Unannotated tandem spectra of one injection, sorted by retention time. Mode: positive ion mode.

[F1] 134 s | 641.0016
       m/z          I
  637.9733       1116
  622.0417        660
  603.0223        708
  602.0203       9999
  582.0152        747
  562.0105        698
  545.0435        660
  539.9979       1077
  524.6432        747
  456.0029        698
  436.1722        757
  419.1320        718
  382.2099        834
  230.0531        708

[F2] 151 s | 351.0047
       m/z          I
  349.1829       9999
  349.1395       1398
  334.1473        770
  303.2105        737
  280.1189        779
  255.1100        796
  253.1619        957
  212.1032        737
  196.1414        846
  173.0511        787
  129.1019       1269
  120.0791       1058
  119.0545        914
  110.0724        702

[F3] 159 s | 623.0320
       m/z          I
  623.0325       8752
  558.0173       3394
  541.0073       1285
  540.0056       9999
  477.9891       4279
  475.9932       2722
  457.9827        875
  455.9869       2148
  415.9708       1324
  413.9755       1572
  393.9692       2569
  351.9583        885
  331.9532       1143
  289.9424        809

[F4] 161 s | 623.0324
       m/z          I
  623.0323       9129
  558.0162       3338
  541.0057       1165
  540.0059       9999
  477.9888       4070
  475.9929       2472
  457.9850        751
  455.9865       2130
  415.9721       1575
  413.9763       1543
  393.9695       2450
  351.9587        935
  331.9530       1378
  289.9435        754

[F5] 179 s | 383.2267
       m/z          I
  325.2240        932
  229.1577        904
  227.1582        763
  226.1542       5756
  201.1222       9999
  197.1292        706
  197.0918       1886
  185.0998        678
  183.1121       1123
  169.1352       2790
  156.1069       1476
  141.1026       1066
  136.0789        975
  129.1053       4780

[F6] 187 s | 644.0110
       m/z          I
  602.0287       1203
  410.2388       1653
  382.2435       1581
  329.1804       2058
  315.1665       1318
  311.1705       4665
  240.1322       1127
  228.1348       1227
  216.1399       1795
  215.1408       9999
  203.1030       1189
  197.1676       1548
  171.1138       3103
  143.1187       2201

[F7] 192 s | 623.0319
       m/z          I
  623.0317       8676
  558.0161       3644
  541.0102       1236
  540.0062       9999
  477.9893       3969
  475.9915       2329
  457.9818        654
  455.9849       2197
  415.9717       1501
  413.9755       1376
  393.9694       2705
  351.9580        887
  331.9515       1204
  289.9420        724

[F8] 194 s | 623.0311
       m/z          I
  623.0315       8418
  558.0169       2843
  541.0060       1225
  540.0050       9999
  477.9877       3726
  475.9931       2096
  457.9819        550
  455.9863       2008
  415.9697       1487
  413.9754       1180
  393.9680       2122
  351.9587        902
  331.9530       1256
  289.9428        655

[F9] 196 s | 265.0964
       m/z          I
  265.0959       9999
  248.0896        829
  247.0854       2766
  236.0917        238
  235.0851       1042
  220.0927        382
  219.0896       1954
  208.0957        593
  207.0893       2566
  207.0589        267
  206.0837       8046
  205.0739        386
  185.0726       1050
  182.0592        259

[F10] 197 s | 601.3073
       m/z          I
  484.2037       1880
  470.7592       1231
  456.3167        925
  385.1312       3176
  315.1567       1050
  263.0973       1537
  260.1957       3120
  236.1101       1145
  235.1068       9999
  229.1199        887
  197.1290       3186
  175.0862       1842
  147.1181       1460
  129.1032       1517

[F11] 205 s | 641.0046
       m/z          I
  641.0068        975
  637.9778       1193
  604.0358        804
  603.0505       1075
  603.0268        786
  602.0267       9999
  582.0073        867
  412.2249       1174
  383.2261       1030
  378.1618       1608
  331.0809        741
  299.0946        795
  268.1634        958
  155.0799       1273

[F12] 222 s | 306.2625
       m/z          I
  306.2615       5952
  289.2556        416
  288.2305        316
  245.2263       1181
  244.2247       9999
  201.2063       1686
  200.1998       8549
  199.1896        392
  182.2000        281
  156.1750        817
  146.1175       1064
  132.1062       1305
  103.0973        292
  102.0966        422

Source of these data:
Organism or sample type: Bacillus subtilis
Instrument: maXis
Sample: strain: EA-CB0015; genotype: morphotype S
Study: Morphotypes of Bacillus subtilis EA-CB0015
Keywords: Bacillus subtilis, Morphotype B. subtilis
